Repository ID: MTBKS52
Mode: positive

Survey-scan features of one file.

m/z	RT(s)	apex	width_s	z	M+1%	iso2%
101.009	906	3.9e1	32	-	-	-
622.616	906	3.4e1	5	-	-	-
314.276	906	3.0e1	8	-	-	-
572.521	906	2.5e1	8	-	-	-
607.596	906	2.2e1	5	-	-	-
146.981	906	2.2e1	4	-	-	-
516.343	906	1.7e1	4	-	-	-
556.587	906	1.7e1	6	-	-	-
245.879	907	3.9e1	4	-	-	-
594.594	907	3.7e1	11	-	-	-
538.533	907	3.7e1	4	-	-	-
554.559	907	3.4e1	15	-	-	-
543.189	907	3.3e1	5	-	-	-
610.625	907	3.1e1	3	-	-	-
512.513	907	2.8e1	7	-	-	-
660.631	907	2.7e1	4	-	-	-
581.583	907	1.7e1	6	-	-	-
308.296	907	5.2e1	3	-	-	-
508.489	907	3.8e1	5	-	-	-
608.608	907	3.7e1	12	-	-	-
520.493	907	3.0e1	4	-	-	-
586.542	907	2.2e1	3	-	-	-
976.554	907	2.1e1	7	-	-	-
167.986	907	1.7e1	11	-	-	-
582.230	907	1.7e1	4	-	-	-
100.011	908	5.7e1	39	-	-	-
467.274	908	3.8e1	25	-	-	-
596.601	908	3.1e1	3	-	-	-
987.531	908	2.1e1	4	-	-	-
550.533	908	3.9e1	14	-	-	-
582.583	908	3.6e1	7	-	-	-
559.381	908	3.1e1	5	1	48	-
433.233	908	2.7e1	5	-	-	-
593.580	908	2.3e1	10	-	-	-
927.249	908	2.0e1	9	-	-	-
567.548	908	1.9e1	8	-	-	-
967.531	908	1.8e1	4	-	-	-
678.496	908	1.8e1	6	-	-	-
145.957	909	5.2e1	14	-	-	-
223.989	909	4.6e1	6	-	-	-
564.541	909	4.1e1	5	-	-	-
138.980	909	3.6e1	16	-	-	-
676.674	909	2.7e1	10	-	-	-
286.905	909	2.5e1	9	-	-	-
687.124	909	2.3e1	9	-	-	-
672.641	909	2.2e1	5	-	-	-
100.959	909	2.2e1	15	-	-	-
137.963	909	1.8e1	5	-	-	-
623.625	909	1.8e1	12	-	-	-
101.507	909	4.4e1	34	-	-	-
506.470	909	3.4e1	14	-	-	-
156.992	909	2.4e1	23	-	-	-
100.955	909	2.4e1	4	-	-	-
575.544	909	2.1e1	4	-	-	-
715.180	909	2.0e1	6	-	-	-
284.911	910	4.5e1	29	-	-	-
448.258	910	4.2e1	11	-	-	-
594.587	910	3.7e1	4	-	-	-
496.486	910	3.5e1	9	-	-	-
114.016	910	3.4e1	11	-	-	-
624.633	910	3.3e1	3	-	-	-
582.591	910	3.2e1	5	-	-	-
529.254	910	2.9e1	6	-	-	-
588.549	910	2.8e1	8	-	-	-
516.352	910	2.6e1	6	-	-	-
453.781	910	2.6e1	4	-	-	-
182.968	910	5.0e1	4	-	-	-
515.350	910	4.7e1	9	-	-	-
636.638	910	4.4e1	11	-	-	-
538.530	910	4.2e1	4	-	-	-
599.406	910	3.3e1	5	-	-	-
614.581	910	1.8e1	3	-	-	-
678.478	910	1.7e1	5	-	-	-
568.583	911	4.3e1	10	-	-	-
270.093	911	4.2e1	7	2	44	-
562.529	911	3.7e1	16	-	-	-
871.516	911	3.5e1	4	-	-	-
648.634	911	3.3e1	6	-	-	-
617.418	911	3.2e1	4	-	-	-
114.013	911	2.8e1	17	-	-	-
676.665	911	2.5e1	5	-	-	-
715.202	911	2.5e1	15	-	-	-
470.473	911	2.5e1	3	-	-	-
674.658	911	2.1e1	11	-	-	-
635.633	911	2.0e1	7	-	-	-
555.563	911	1.8e1	3	-	-	-
601.423	911	1.7e1	6	-	-	-
311.257	911	5.7e1	14	-	-	-
142.991	911	3.8e1	19	-	-	-
494.468	911	3.1e1	7	-	-	-
967.551	911	2.7e1	6	-	-	-
639.117	911	2.7e1	7	-	-	-
433.228	911	2.7e1	4	-	-	-
644.605	911	2.6e1	18	-	-	-
684.168	911	2.1e1	6	-	-	-
592.580	912	5.1e1	12	-	-	-
662.656	912	2.7e1	14	-	-	-
670.623	912	1.8e1	6	-	-	-
521.481	912	1.8e1	6	-	-	-
337.282	912	1.7e1	6	-	-	-
824.551	912	3.6e1	5	1	53	-
633.417	912	2.5e1	4	-	-	-
523.500	912	2.1e1	7	-	-	-
509.277	912	1.9e1	3	-	-	-
527.234	913	5.5e1	38	1	38	-
554.570	913	4.2e1	3	-	-	-
101.008	913	3.6e1	9	-	-	-
568.575	913	3.5e1	4	-	-	-
630.596	913	3.0e1	6	-	-	-
314.272	913	2.9e1	4	-	-	-
637.642	913	2.1e1	6	-	-	-
544.493	913	1.9e1	4	-	-	-
570.586	913	1.8e1	4	-	-	-
622.620	913	5.0e1	12	-	-	-
529.252	913	4.5e1	8	-	-	-
562.537	913	4.5e1	7	-	-	-
574.526	913	3.6e1	10	-	-	-
540.549	913	3.4e1	22	-	-	-
510.394	913	2.6e1	7	-	-	-
644.615	913	2.5e1	3	-	-	-
572.515	913	2.4e1	8	-	-	-
101.966	913	1.9e1	5	-	-	-
556.572	913	1.9e1	5	-	-	-
647.640	913	1.8e1	2	-	-	-
524.516	914	5.1e1	11	-	-	-
508.486	914	3.7e1	5	-	-	-
618.603	914	3.3e1	3	-	-	-
658.630	914	2.8e1	4	-	-	-
117.962	914	4.0e1	16	-	-	-
586.543	914	2.6e1	2	-	-	-
578.190	914	2.4e1	5	-	-	-
581.584	914	2.1e1	3	-	-	-
471.330	915	5.4e1	9	-	-	-
632.614	915	3.6e1	7	-	-	-
302.975	915	3.1e1	11	-	-	-
506.464	915	2.6e1	5	-	-	-
470.465	915	1.8e1	7	-	-	-
603.397	915	1.6e1	6	-	-	-
338.342	915	1.6e1	7	-	-	-
515.345	915	3.9e1	4	-	-	-
526.530	915	3.3e1	6	-	-	-
650.651	915	3.0e1	5	-	-	-
927.226	915	2.0e1	7	-	-	-
167.990	915	1.7e1	4	-	-	-
799.531	916	5.4e1	10	1	63	-
536.523	916	4.6e1	11	-	-	-
620.607	916	4.4e1	12	-	-	-
537.514	916	3.0e1	6	-	-	-
485.279	916	2.7e1	6	-	-	-
987.522	916	2.2e1	5	-	-	-
567.555	916	1.9e1	7	-	-	-
590.248	916	6.0e1	6	-	-	-
576.547	916	5.2e1	19	-	-	-
564.548	916	5.1e1	4	-	-	-
548.513	916	4.5e1	22	1	41	-
592.573	916	4.2e1	5	-	-	-
560.517	916	4.1e1	5	1	39	-
534.500	916	3.8e1	17	-	-	-
591.569	916	2.7e1	10	-	-	-
492.447	916	2.2e1	6	-	-	-
973.553	916	2.0e1	5	-	-	-
550.535	917	5.8e1	7	-	-	-
165.993	917	4.9e1	5	-	-	-
633.607	917	2.9e1	9	-	-	-
100.955	917	2.6e1	8	-	-	-
453.789	917	2.3e1	3	-	-	-
677.678	917	2.0e1	3	-	-	-
580.216	917	1.9e1	6	-	-	-
449.265	917	3.1e1	7	-	-	-
579.564	917	2.9e1	5	-	-	-
628.579	917	2.3e1	7	-	-	-
600.549	917	2.2e1	4	-	-	-
649.624	917	1.8e1	5	-	-	-
441.307	918	4.8e1	3	-	-	-
522.500	918	4.4e1	9	-	-	-
423.314	918	4.2e1	6	-	-	-
588.551	918	3.3e1	6	-	-	-
598.624	918	1.7e1	4	-	-	-
554.563	918	3.7e1	4	-	-	-
830.518	918	3.3e1	6	-	-	-
565.547	918	2.8e1	8	-	-	-
559.130	918	2.7e1	5	-	-	-
146.985	918	2.7e1	6	-	-	-
597.599	918	2.0e1	5	-	-	-
617.416	919	4.2e1	5	-	-	-
142.991	919	4.1e1	14	-	-	-
600.412	919	3.8e1	7	-	-	-
615.260	919	3.5e1	5	-	-	-
498.499	919	3.3e1	8	-	-	-
494.448	919	3.1e1	4	-	-	-
646.620	919	3.0e1	5	1	66	-
593.576	919	2.8e1	10	-	-	-
589.553	919	2.3e1	4	-	-	-
609.622	919	2.2e1	5	-	-	-
989.523	919	2.0e1	5	-	-	-
156.988	919	1.7e1	8	-	-	-
158.988	919	1.7e1	6	-	-	-
594.596	919	5.1e1	5	-	-	-
560.509	919	4.2e1	8	-	-	-
450.378	919	2.9e1	4	-	-	-
686.649	919	2.5e1	7	-	-	-
527.540	919	2.4e1	7	-	-	-
601.548	919	2.2e1	11	-	-	-
677.669	919	1.9e1	5	-	-	-
538.536	920	5.6e1	9	-	-	-
182.964	920	5.5e1	22	-	-	-
529.243	920	4.4e1	5	-	-	-
602.564	920	4.1e1	20	-	-	-
617.424	920	3.7e1	6	-	-	-
648.637	920	3.4e1	7	-	-	-
448.250	920	3.2e1	7	-	-	-
828.535	920	3.1e1	6	-	-	-
599.411	920	2.9e1	13	-	-	-
663.650	920	2.6e1	4	-	-	-
114.013	920	2.4e1	5	-	-	-
555.567	920	2.0e1	4	-	-	-
618.411	920	1.7e1	5	-	-	-
829.523	920	5.7e1	4	-	-	-
578.562	920	5.4e1	18	-	-	-
165.989	920	5.0e1	6	-	-	-
596.608	920	4.4e1	4	-	-	-
591.254	920	3.8e1	6	-	-	-
651.654	920	2.7e1	9	-	-	-
614.565	920	2.6e1	6	-	-	-
633.618	920	2.3e1	4	-	-	-
100.958	920	2.1e1	6	-	-	-
514.529	920	1.9e1	4	-	-	-
824.542	920	1.9e1	4	-	-	-
506.257	921	6.5e1	7	-	-	-
636.632	921	4.5e1	6	-	-	-
568.575	921	4.4e1	5	1	59	-
579.572	921	2.9e1	4	-	-	-
609.611	921	2.8e1	5	-	-	-
967.550	921	2.4e1	11	-	-	-
518.464	921	1.9e1	10	-	-	-
468.455	921	1.8e1	10	-	-	-
730.728	921	1.6e1	5	-	-	-
692.642	921	4.8e1	4	-	-	-
662.645	921	3.4e1	4	-	-	-
563.535	921	3.3e1	7	-	-	-
582.599	921	3.1e1	5	-	-	-
652.671	921	2.8e1	6	-	-	-
551.532	921	2.5e1	5	-	-	-
554.422	921	2.2e1	7	-	-	-
607.179	921	1.8e1	6	-	-	-
556.572	921	1.8e1	5	-	-	-
427.300	922	6.1e1	5	-	-	-
620.605	922	4.6e1	4	-	-	-
605.580	922	3.5e1	10	-	-	-
589.543	922	3.2e1	6	-	-	-
553.547	922	2.8e1	13	-	-	-
492.454	922	2.6e1	11	-	-	-
167.986	922	2.2e1	4	-	-	-
583.603	922	2.1e1	11	-	-	-
186.980	922	5.1e1	5	-	-	-
577.556	922	3.0e1	15	-	-	-
114.015	922	2.8e1	5	-	-	-
539.541	922	2.5e1	4	-	-	-
558.496	922	2.2e1	5	-	-	-
540.194	922	2.0e1	8	-	-	-
541.553	922	1.7e1	12	-	-	-
156.993	922	1.6e1	3	-	-	-
524.522	923	4.9e1	5	-	-	-
664.670	923	3.2e1	15	-	-	-
591.265	923	3.0e1	4	-	-	-
556.562	923	2.5e1	4	-	-	-
702.689	923	2.4e1	5	-	-	-
800.551	923	2.1e1	3	-	-	-
704.691	923	2.2e1	3	-	-	-
549.520	923	2.2e1	4	-	-	-
618.589	924	4.4e1	9	-	-	-
638.659	924	3.6e1	13	-	-	-
565.559	924	3.3e1	8	-	-	-
117.960	924	2.3e1	10	-	-	-
593.589	924	2.2e1	6	-	-	-
507.472	924	1.9e1	5	-	-	-
547.504	924	1.8e1	6	-	-	-
656.618	924	1.7e1	7	-	-	-
608.609	924	6.0e1	15	-	-	-
550.535	924	5.5e1	5	-	-	-
662.655	924	3.8e1	5	-	-	-
534.503	924	3.8e1	6	-	-	-
630.596	924	3.4e1	8	-	-	-
245.885	924	3.2e1	5	-	-	-
317.286	924	2.8e1	3	-	-	-
494.470	924	2.6e1	6	-	-	-
136.024	924	1.8e1	3	-	-	-
144.983	925	5.3e1	37	-	-	-
534.512	925	4.6e1	6	-	-	-
165.993	925	4.4e1	6	-	-	-
546.500	925	3.0e1	5	-	-	-
506.467	925	2.6e1	5	-	-	-
619.606	925	2.4e1	6	-	-	-
612.548	925	2.3e1	6	-	-	-
645.604	925	2.0e1	5	-	-	-
530.475	925	1.8e1	6	-	-	-
728.701	925	1.8e1	4	-	-	-
383.272	925	5.3e1	8	-	-	-
554.565	925	4.2e1	4	-	-	-
610.619	925	4.2e1	5	-	-	-
223.988	925	3.8e1	6	-	-	-
601.538	925	2.5e1	3	-	-	-
338.344	925	2.0e1	4	-	-	-
480.443	925	2.0e1	9	-	-	-
700.669	925	1.9e1	8	-	-	-
715.205	925	1.7e1	5	-	-	-
540.550	926	5.2e1	6	-	-	-
567.572	926	3.0e1	6	-	-	-
677.662	926	2.2e1	7	-	-	-
733.453	926	3.7e1	5	-	-	-
648.632	926	3.6e1	4	-	-	-
543.195	926	2.7e1	6	-	-	-
335.311	926	2.5e1	4	-	-	-
525.525	926	2.4e1	4	-	-	-
449.265	926	2.2e1	9	-	-	-
564.552	927	5.7e1	3	-	-	-
591.555	927	2.9e1	5	-	-	-
114.019	927	1.9e1	6	-	-	-
286.905	927	1.7e1	9	-	-	-
576.550	927	5.3e1	3	-	-	-
596.609	927	4.4e1	6	-	-	-
512.522	927	3.5e1	11	-	-	-
577.542	927	3.2e1	6	-	-	-
553.556	927	3.1e1	4	-	-	-
730.437	927	2.8e1	4	-	-	-
524.511	928	6.0e1	5	-	-	-
596.606	928	5.8e1	8	-	-	-
568.583	928	4.0e1	7	-	-	-
678.673	928	3.5e1	9	-	-	-
666.675	928	2.9e1	4	-	-	-
649.642	928	2.8e1	9	-	-	-
724.462	928	1.9e1	3	-	-	-
103.956	928	1.6e1	9	-	-	-
580.570	928	5.8e1	4	-	-	-
441.314	928	5.5e1	7	-	-	-
470.474	928	1.9e1	9	-	-	-
504.457	928	1.8e1	5	-	-	-
594.597	929	6.7e1	13	-	-	-
579.570	929	3.1e1	6	-	-	-
314.280	929	2.4e1	18	-	-	-
684.649	929	2.3e1	3	-	-	-
608.611	930	5.3e1	6	-	-	-
539.189	930	4.2e1	5	-	-	-
556.577	930	2.6e1	4	-	-	-
646.630	930	4.5e1	7	-	-	-
664.671	930	4.3e1	10	-	-	-
567.559	930	3.2e1	3	-	-	-
537.515	930	2.7e1	11	-	-	-
663.656	930	2.3e1	3	-	-	-
114.015	930	2.3e1	12	-	-	-
423.301	930	2.3e1	5	-	-	-
485.286	930	2.0e1	6	-	-	-
585.507	930	1.6e1	3	-	-	-
551.542	931	4.0e1	8	-	-	-
498.505	931	3.2e1	4	-	-	-
652.672	931	3.1e1	4	-	-	-
575.544	931	2.7e1	6	-	-	-
558.489	931	1.7e1	8	-	-	-
509.280	931	1.7e1	3	-	-	-
591.569	931	3.8e1	5	-	-	-
637.653	931	2.9e1	3	-	-	-
494.479	931	2.8e1	4	-	-	-
509.494	931	2.6e1	3	-	-	-
702.698	931	2.4e1	5	-	-	-
515.352	931	2.0e1	3	-	-	-
536.516	932	6.7e1	26	-	-	-
186.978	932	4.7e1	7	-	-	-
510.500	932	4.6e1	29	-	-	-
546.505	932	4.2e1	12	-	-	-
593.580	932	4.0e1	8	-	-	-
553.551	932	3.4e1	5	-	-	-
686.648	932	2.4e1	7	-	-	-
523.501	932	2.2e1	3	-	-	-
527.528	932	2.0e1	6	-	-	-
614.565	932	4.1e1	10	-	-	-
928.244	932	1.7e1	4	-	-	-
520.486	933	4.1e1	18	-	-	-
142.990	933	3.5e1	18	-	-	-
607.596	933	3.2e1	10	-	-	-
141.983	933	6.8e1	16	-	-	-
548.516	933	5.3e1	11	-	-	-
447.247	933	4.6e1	6	-	-	-
630.592	933	3.9e1	6	1	62	-
692.699	933	2.9e1	6	-	-	-
581.581	933	2.9e1	16	-	-	-
572.517	933	2.6e1	17	-	-	-
511.507	933	1.8e1	4	-	-	-
540.543	934	6.1e1	8	-	-	-
182.963	934	4.4e1	27	-	-	-
690.677	934	2.8e1	4	-	-	-
704.693	934	2.6e1	4	-	-	-
146.979	934	2.4e1	9	-	-	-
449.267	934	1.7e1	8	-	-	-
554.565	934	5.9e1	6	-	-	-
622.629	934	5.9e1	10	-	-	-
526.527	934	4.4e1	11	-	-	-
603.557	934	3.8e1	9	-	-	-
619.595	934	3.5e1	13	-	-	-
658.625	934	3.5e1	15	-	-	-
467.275	934	3.2e1	8	-	-	-
